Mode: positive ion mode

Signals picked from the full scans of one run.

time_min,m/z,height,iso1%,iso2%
12.46,335.274,2.8e1,-,-
12.46,100.014,1.7e1,-,-
12.48,524.338,2.1e1,-,-
12.48,355.298,1.6e1,-,-
12.48,142.996,1.3e1,-,-
12.49,182.974,3.1e1,-,-
12.49,165.992,1.8e1,-,-
12.49,101.513,1.1e1,-,-
12.49,158.013,8.1e0,-,-
12.49,101.012,7.9e0,-,-
12.50,223.997,2.0e1,-,-
12.50,117.965,1.3e1,-,-
12.53,495.404,1.9e1,-,-
12.54,115.966,2.4e1,-,-
12.54,128.953,1.1e1,-,-
12.54,474.358,1.1e1,-,-
12.54,125.964,8.8e0,-,-
12.54,102.514,8.1e0,-,-
12.55,394.369,8.1e0,-,-
12.56,184.989,3.7e1,-,-
12.56,149.029,3.1e1,-,-
12.56,154.972,1.3e1,-,-
12.56,452.387,9.1e0,-,-
12.57,340.364,4.3e1,-,-
12.57,451.367,2.2e1,-,-
12.57,513.431,2.0e1,-,-
12.57,141.001,2.7e1,-,-
12.57,517.372,2.4e1,-,-
12.57,100.959,8.1e0,-,-
12.58,434.242,8.1e0,-,-
12.59,143.966,3.4e1,-,-
12.60,473.345,4.8e1,-,-
12.60,101.509,8.1e0,-,-
12.61,223.996,1.5e1,-,-
12.62,433.258,1.2e1,-,-
12.63,141.965,5.6e1,-,-
12.63,149.024,3.0e1,-,-
12.63,113.019,2.4e1,-,-
12.63,100.019,1.2e1,-,-
12.63,101.512,1.0e1,-,-
12.64,430.322,1.7e1,-,-
12.64,117.971,9.1e0,-,-
12.64,313.924,8.1e0,-,-
12.65,186.986,3.0e1,-,-
12.66,512.424,5.1e1,-,-
12.66,241.894,1.9e1,-,-
12.66,531.278,1.3e1,-,-
12.67,473.351,5.1e1,-,-
12.67,184.989,4.4e1,-,-
12.67,144.988,1.2e1,-,-
12.68,407.340,2.3e1,-,-
12.68,474.349,1.7e1,-,-
12.68,165.996,1.6e1,-,-
12.68,496.431,1.5e1,-,-
12.69,468.395,4.7e1,-,-
12.70,182.975,3.2e1,-,-
12.71,165.992,2.2e1,-,-
12.71,491.292,2.1e1,-,-
12.71,335.261,1.5e1,-,-
12.72,509.299,4.2e1,-,-
12.72,110.022,3.1e1,-,-
12.74,100.513,4.3e1,-,-
12.74,451.372,2.1e1,-,-
12.74,565.202,1.1e1,-,-
12.74,112.522,2.8e1,-,-
12.74,517.375,2.6e1,-,-
12.74,364.328,1.3e1,-,-
12.75,363.325,2.5e1,-,-
12.76,338.291,3.0e1,-,-
12.77,468.394,4.7e1,-,-
12.77,424.376,3.3e1,-,-
12.77,407.345,3.1e1,-,-
12.78,184.992,5.4e1,-,-
12.79,141.965,5.8e1,-,-
12.79,363.320,3.7e1,-,-
12.79,531.268,2.1e1,-,-
12.79,137.969,1.1e1,-,-
12.79,102.132,1.0e1,-,-
12.79,117.963,8.1e0,-,-
12.79,512.423,2.9e1,-,-
12.80,394.367,2.0e1,-,-
12.82,101.073,1.8e1,-,-
12.83,385.302,4.5e1,-,-
12.83,430.332,2.1e1,-,-
12.83,128.953,1.5e1,-,-
12.84,113.019,3.0e1,-,-
12.86,408.375,3.9e1,-,-
12.86,340.367,3.3e1,-,-
12.86,363.328,3.1e1,-,-
12.86,145.960,2.0e1,-,-
12.86,243.893,1.9e1,-,-
12.87,335.265,1.6e1,-,-
12.89,142.996,1.2e1,-,-
12.89,350.339,1.2e1,-,-
12.90,112.520,2.3e1,-,-
12.90,380.349,1.1e1,-,-
12.91,429.331,4.5e1,-,-
12.91,182.964,2.3e1,-,-
12.91,313.929,9.1e0,-,-
12.92,385.305,4.6e1,-,-
12.93,128.960,1.1e1,-,-
12.93,588.375,1.0e1,-,-
12.94,113.017,2.5e1,-,-
12.94,140.962,1.3e1,-,-
12.95,256.932,9.1e0,-,-
12.95,284.916,1.2e1,-,-
12.96,224.001,2.3e1,-,-
12.97,340.361,2.5e1,-,-
12.97,424.369,1.9e1,-,-
12.98,117.971,1.0e1,-,-
12.99,509.294,2.6e1,-,-
12.99,140.997,2.5e1,-,-
12.99,112.519,2.3e1,-,-
13.01,112.523,2.3e1,-,-
13.01,245.881,1.0e1,-,-
13.01,113.969,2.6e1,-,-
13.02,241.896,1.8e1,-,-
13.02,158.962,1.6e1,-,-
13.02,102.136,8.3e0,-,-
13.03,243.895,2.7e1,-,-
13.03,165.993,1.6e1,-,-
13.03,140.957,8.3e0,-,-
13.04,141.002,2.4e1,-,-
13.04,364.347,1.8e1,-,-
13.04,102.095,1.5e1,-,-
13.04,284.924,1.3e1,-,-
13.04,531.265,1.2e1,-,-
13.05,186.985,2.6e1,-,-
13.05,493.171,1.9e1,-,-
13.06,363.318,2.1e1,-,-
13.06,101.077,1.5e1,-,-
13.06,245.235,1.1e1,-,-
13.06,182.980,2.8e1,-,-
13.07,493.164,1.8e1,-,-
13.07,101.012,8.1e0,-,-
13.08,489.175,2.0e1,-,-
13.08,436.259,1.6e1,-,-
13.08,114.016,1.0e1,-,-
13.08,137.972,1.0e1,-,-
13.10,112.520,2.9e1,-,-
13.10,243.892,2.3e1,-,-
13.10,115.975,1.5e1,-,-
13.11,263.247,4.1e1,-,-
13.11,149.032,9.1e0,-,-
13.12,418.247,2.8e1,-,-
13.12,492.177,1.5e1,-,-
13.12,100.015,1.4e1,-,-
13.12,158.964,1.2e1,-,-
13.12,870.528,8.1e0,-,-
13.12,491.180,5.3e1,-,-
13.12,143.965,4.6e1,-,-
13.12,269.972,9.1e0,-,-
13.13,142.994,1.2e1,-,-
13.13,527.430,1.1e1,-,-
13.14,490.190,1.2e1,-,-
13.15,263.243,4.5e1,-,-
13.15,223.997,1.9e1,-,-
13.15,593.094,1.1e1,-,-
13.16,457.243,3.4e1,-,-
13.16,141.003,3.0e1,-,-
13.16,509.425,1.3e1,-,-
13.16,101.511,1.1e1,-,-
13.16,925.410,8.1e0,-,-
13.17,182.975,3.4e1,-,-
13.17,154.969,1.0e1,-,-
13.17,182.194,8.1e0,-,-
13.18,111.524,5.4e1,-,-
13.18,128.953,1.0e1,-,-
13.19,435.260,5.8e1,-,-
13.19,869.495,1.8e1,-,-
13.19,340.374,1.2e1,-,-
13.20,409.107,1.4e1,-,-
13.20,114.018,8.1e0,-,-
13.21,339.294,1.5e1,-,-
13.22,335.259,1.1e1,-,-
13.23,100.015,1.8e1,-,-
13.23,243.889,2.1e1,-,-
13.23,509.292,2.0e1,-,-
13.25,115.970,3.2e1,-,-
13.26,457.240,2.3e1,-,-
13.26,536.196,1.7e1,-,-
13.26,102.096,1.4e1,-,-
13.27,338.285,5.1e1,-,-
13.27,491.297,3.0e1,-,-
13.27,493.178,2.1e1,-,-
13.28,270.103,3.9e1,36,-
13.28,263.241,3.5e1,-,-
13.28,112.518,2.4e1,-,-
13.28,487.362,2.4e1,-,-
13.28,128.958,8.0e0,-,-
13.29,505.262,5.2e1,37,-
13.29,491.175,3.2e1,34,-
13.29,304.981,1.4e1,-,-
13.30,457.247,3.7e1,22,-
13.30,182.972,3.3e1,-,-
13.30,313.269,1.5e1,-,-
13.30,291.116,8.8e0,-,-
13.30,433.254,8.1e0,-,-
13.31,186.987,1.9e1,-,-
13.31,639.128,1.8e1,-,-
